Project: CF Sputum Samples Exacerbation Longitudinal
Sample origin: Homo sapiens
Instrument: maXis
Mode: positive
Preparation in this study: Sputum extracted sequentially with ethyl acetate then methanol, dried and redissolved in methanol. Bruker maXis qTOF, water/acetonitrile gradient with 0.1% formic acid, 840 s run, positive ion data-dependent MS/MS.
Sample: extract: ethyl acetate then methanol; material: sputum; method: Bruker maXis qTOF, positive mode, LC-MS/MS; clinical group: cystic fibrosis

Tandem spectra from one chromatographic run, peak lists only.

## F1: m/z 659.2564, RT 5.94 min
119.0860 (41), 217.0251 (33), 218.9350 (39), 286.9619 (33), 343.1944 (33), 385.2253 (36), 408.8453 (36), 411.8770 (53), 414.7861 (34), 437.1989 (34), 467.2091 (34), 479.1951 (100), 496.2002 (34), 497.1978 (90), 498.1825 (34), 511.8421 (34), 521.8000 (42), 525.2562 (45)

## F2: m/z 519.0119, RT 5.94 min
155.0127 (9), 173.0201 (13), 184.0740 (16), 186.0244 (8), 203.1888 (8), 233.0851 (9), 242.0454 (9), 249.2028 (7), 263.2411 (23), 279.1738 (7), 337.2762 (100), 350.2742 (21), 457.2369 (8), 458.2411 (9), 504.2789 (7), 507.5060 (9), 508.0131 (7), 517.3174 (9)

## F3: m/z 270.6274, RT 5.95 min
107.0875 (32), 114.9718 (19), 118.9256 (31), 124.9899 (22), 135.0789 (27), 136.9324 (100), 154.9437 (36), 158.9334 (20), 158.9961 (30), 169.0543 (31), 171.0536 (19), 178.0581 (39), 192.9592 (57), 210.9699 (46), 226.9280 (21), 228.9796 (27), 230.9994 (20), 259.9476 (20)

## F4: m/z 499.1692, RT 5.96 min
48.9926 (33), 105.0700 (25), 121.0990 (25), 155.0044 (26), 157.1032 (38), 193.0298 (26), 215.0452 (26), 229.0515 (37), 263.0516 (37), 269.2305 (28), 277.0795 (28), 310.9024 (29), 319.0861 (26), 337.1041 (57), 337.2797 (41), 361.2799 (100), 378.8110 (37), 453.1598 (38)

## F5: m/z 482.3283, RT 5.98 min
104.1078 (39), 125.0015 (17), 154.9493 (8), 166.0643 (8), 184.0755 (100), 185.0780 (10), 258.1129 (19), 272.1228 (8), 274.8545 (8), 286.0962 (8), 299.2614 (17), 319.1893 (8), 331.2297 (9), 398.8412 (8), 423.8371 (8), 441.2576 (8), 480.3778 (8), 482.3267 (12)

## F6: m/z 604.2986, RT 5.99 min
104.1085 (100), 120.0697 (32), 236.9812 (32), 240.1044 (46), 254.9995 (38), 263.9611 (33), 283.0511 (32), 337.2047 (66), 439.1999 (60), 443.1876 (43), 455.1837 (57), 455.6921 (51), 457.2003 (52), 473.2004 (86), 499.2216 (43), 502.2617 (79), 558.2936 (90), 604.3068 (89)

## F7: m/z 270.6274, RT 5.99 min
106.0834 (57), 108.0314 (54), 125.0008 (80), 136.9317 (100), 147.0388 (47), 155.0534 (52), 156.0462 (58), 160.0518 (46), 160.9292 (47), 161.0403 (47), 178.9088 (47), 183.9078 (52), 183.9942 (57), 184.9510 (50), 192.9635 (46), 216.9166 (49), 221.0087 (46), 240.1011 (60)

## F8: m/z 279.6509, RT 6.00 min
104.1090 (47), 112.9917 (73), 125.0015 (74), 136.9322 (30), 143.9971 (13), 162.9471 (23), 180.9590 (15), 181.0292 (44), 184.0760 (100), 185.0783 (14), 190.9644 (14), 192.9576 (26), 210.9697 (18), 228.9792 (13), 230.9298 (16), 233.9610 (11), 240.1014 (66), 241.1077 (16)

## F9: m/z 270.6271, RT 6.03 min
102.9280 (29), 118.9188 (51), 135.0806 (47), 136.0859 (25), 136.9336 (100), 154.9429 (98), 159.0036 (28), 163.0526 (25), 169.0578 (27), 192.9598 (86), 201.9312 (25), 207.0682 (28), 210.9723 (92), 211.0304 (28), 228.9779 (52), 246.9885 (32), 251.9189 (26), 252.2646 (30)

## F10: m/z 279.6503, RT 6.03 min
107.0902 (42), 136.9318 (67), 139.0303 (32), 152.9492 (32), 162.0040 (32), 170.9131 (55), 181.0281 (47), 184.0741 (100), 210.9657 (44), 218.9232 (39), 233.8910 (36), 239.0999 (32), 240.1037 (32), 242.1500 (35), 242.9466 (34), 244.0957 (36), 255.1187 (32), 256.0605 (34)

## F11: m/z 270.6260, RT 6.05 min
104.1066 (78), 110.9764 (44), 117.0726 (46), 131.0432 (50), 135.0826 (77), 136.9348 (43), 136.9916 (43), 141.9719 (52), 155.0001 (43), 159.0560 (43), 160.9208 (48), 169.0475 (100), 173.9917 (42), 184.0861 (63), 210.9639 (43), 220.0554 (44), 240.1011 (47), 260.9369 (46)

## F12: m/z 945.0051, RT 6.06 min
104.1082 (100), 220.1204 (29), 257.1253 (30), 483.2872 (36), 488.2745 (38), 528.5865 (39), 542.3195 (45), 543.3483 (35), 560.3090 (30), 697.3298 (42), 761.3700 (34), 761.6775 (37), 780.2053 (37), 804.7206 (29), 808.0436 (45), 880.1584 (31), 894.1714 (35), 944.9996 (68)

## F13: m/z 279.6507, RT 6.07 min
104.1080 (30), 112.9922 (50), 125.0013 (13), 131.0023 (11), 136.9323 (16), 139.0315 (7), 158.0404 (8), 162.9490 (18), 166.0641 (7), 180.9594 (13), 181.0301 (10), 184.0755 (100), 192.9603 (15), 198.9718 (8), 210.9706 (18), 222.0220 (8), 240.1049 (14), 254.9955 (9)

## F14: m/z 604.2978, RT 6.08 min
104.1078 (100), 105.1118 (25), 145.0570 (15), 184.0784 (21), 289.1599 (37), 289.2522 (18), 319.1941 (33), 338.3157 (15), 467.6953 (16), 473.2042 (18), 499.2260 (29), 502.2676 (74), 503.2696 (17), 506.7355 (26), 520.3282 (19), 558.2953 (35), 560.3088 (24), 604.2901 (37)

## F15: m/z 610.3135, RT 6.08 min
104.1086 (44), 146.9802 (17), 167.1432 (17), 251.9120 (22), 289.1710 (20), 290.9539 (17), 366.8680 (17), 423.6528 (18), 424.4684 (18), 452.7739 (17), 460.8172 (18), 477.1598 (20), 483.2557 (100), 484.2597 (32), 505.1931 (37), 507.0178 (18), 509.7505 (19), 542.3218 (31)

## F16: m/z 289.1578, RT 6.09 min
104.1090 (44), 105.0030 (24), 105.9912 (26), 112.9916 (33), 136.9319 (100), 150.0343 (26), 155.9742 (24), 162.9198 (24), 162.9476 (59), 166.0653 (39), 184.0749 (78), 198.9686 (29), 200.9314 (26), 204.8774 (25), 211.9073 (26), 221.9311 (28), 252.8731 (26), 258.0196 (31)

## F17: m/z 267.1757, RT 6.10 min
97.9914 (21), 98.9867 (100), 107.0882 (22), 116.9714 (27), 118.9232 (21), 118.9818 (20), 119.0903 (20), 133.0667 (22), 134.9425 (19), 136.9345 (19), 140.9588 (20), 153.0994 (23), 160.9090 (19), 162.9451 (20), 195.9190 (29), 212.7976 (19), 234.9239 (19), 260.9208 (24)

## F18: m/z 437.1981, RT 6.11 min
119.0469 (62), 173.0794 (54), 232.9332 (48), 244.9048 (75), 245.2319 (50), 250.0549 (49), 259.8514 (71), 275.0195 (49), 279.8825 (47), 287.1271 (52), 301.1338 (50), 322.2294 (57), 328.3781 (54), 334.8763 (50), 367.7491 (57), 372.8694 (57), 396.1461 (48), 437.1980 (100)

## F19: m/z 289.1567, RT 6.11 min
100.9908 (48), 104.1035 (78), 118.9199 (83), 128.0600 (46), 134.9402 (49), 136.9337 (100), 160.9318 (48), 160.9974 (52), 172.9534 (90), 185.0512 (59), 198.9643 (51), 210.9757 (48), 211.9884 (54), 221.9074 (55), 228.8989 (49), 239.9408 (59), 252.9491 (54), 258.0963 (47)

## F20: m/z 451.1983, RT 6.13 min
189.0605 (47), 199.1103 (57), 201.9595 (47), 214.9193 (57), 229.9540 (50), 295.9243 (48), 313.8641 (60), 320.9019 (52), 331.0740 (50), 340.8683 (50), 341.2321 (89), 353.1426 (48), 360.8970 (46), 369.1740 (53), 376.3168 (52), 386.8363 (47), 405.1624 (100), 423.1844 (72)

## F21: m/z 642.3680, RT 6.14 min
122.0615 (29), 127.0418 (26), 152.0725 (33), 188.0909 (20), 206.1012 (33), 220.0491 (21), 251.2081 (22), 253.1390 (21), 339.2936 (100), 340.2955 (67), 342.3065 (22), 458.8328 (22), 499.2346 (22), 516.7751 (24), 525.4570 (25), 558.3253 (67), 588.3262 (30), 589.3418 (21)

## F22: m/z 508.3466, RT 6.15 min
146.9854 (11), 184.0758 (100), 204.0607 (10), 240.1073 (16), 313.2721 (10), 314.2834 (10), 323.9286 (15), 326.9839 (10), 352.2530 (13), 352.8803 (11), 360.8472 (11), 370.8967 (11), 414.8226 (11), 444.3273 (12), 450.4858 (11), 451.8089 (11), 463.5512 (11), 480.8010 (11)

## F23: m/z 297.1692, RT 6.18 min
111.1208 (18), 112.9932 (30), 115.9556 (16), 124.9982 (43), 130.0586 (19), 136.9333 (18), 139.0303 (18), 143.0387 (17), 153.0280 (20), 158.0239 (17), 184.0773 (22), 194.9480 (18), 214.9184 (21), 230.9842 (17), 240.1047 (100), 256.0049 (58), 274.0171 (22), 295.1971 (48)

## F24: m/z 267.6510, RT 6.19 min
104.1116 (17), 125.0000 (27), 130.0291 (20), 131.0022 (17), 136.9320 (44), 148.0420 (20), 149.8783 (27), 162.9483 (41), 166.0660 (18), 174.1414 (16), 181.0302 (38), 184.0759 (100), 185.0797 (16), 198.9701 (22), 210.9704 (24), 211.1403 (22), 228.9799 (38), 240.1036 (55)

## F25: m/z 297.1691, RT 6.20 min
124.9998 (46), 136.1218 (51), 138.9482 (49), 158.0306 (44), 172.9564 (43), 178.9753 (49), 184.0758 (100), 203.1690 (47), 214.9172 (58), 223.8922 (44), 228.1077 (59), 230.9393 (41), 232.9312 (61), 240.0987 (69), 250.9317 (40), 255.0202 (41), 260.9060 (50), 286.0760 (51)

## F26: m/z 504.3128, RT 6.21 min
96.0917 (20), 120.9662 (48), 130.0654 (21), 150.1367 (17), 153.1659 (17), 164.0096 (81), 177.1615 (18), 265.2549 (24), 297.3331 (19), 328.8435 (18), 339.2941 (100), 340.2999 (43), 341.2992 (19), 363.2919 (34), 364.2946 (24), 365.2823 (19), 422.1549 (18), 459.2491 (34)

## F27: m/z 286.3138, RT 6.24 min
104.1077 (60), 109.1014 (20), 112.9919 (44), 118.9218 (74), 125.0003 (48), 135.9245 (27), 136.9318 (62), 154.9408 (18), 162.9492 (47), 180.9600 (46), 184.0756 (100), 192.9616 (31), 196.9545 (20), 210.9664 (20), 228.9824 (24), 240.0310 (26), 244.9235 (18), 268.3034 (42)

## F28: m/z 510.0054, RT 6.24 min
104.1085 (100), 135.0003 (36), 184.0739 (81), 185.0864 (42), 265.2569 (65), 313.3355 (38), 320.0031 (49), 339.2917 (55), 340.2964 (91), 431.0458 (38), 437.1328 (41), 452.2236 (39), 459.2617 (38), 475.2209 (88), 478.3349 (38), 496.3444 (88), 497.3448 (36), 508.3459 (68)

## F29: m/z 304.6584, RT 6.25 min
91.0559 (40), 136.9328 (87), 150.0489 (38), 175.9530 (43), 192.9626 (53), 203.9982 (53), 208.0114 (35), 210.9706 (100), 212.2413 (40), 212.9690 (42), 216.9890 (49), 228.9813 (94), 233.0152 (35), 234.9982 (58), 240.0950 (40), 258.9123 (42), 271.1093 (38), 299.0033 (37)

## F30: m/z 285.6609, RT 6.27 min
104.1076 (32), 112.9923 (64), 131.0026 (8), 136.9330 (15), 149.0329 (9), 158.0390 (12), 162.9470 (20), 167.0451 (10), 180.9606 (17), 184.0757 (100), 192.9593 (24), 208.0065 (8), 210.9688 (26), 228.9791 (12), 240.0319 (16), 240.0997 (8), 268.3014 (45), 269.3020 (10)
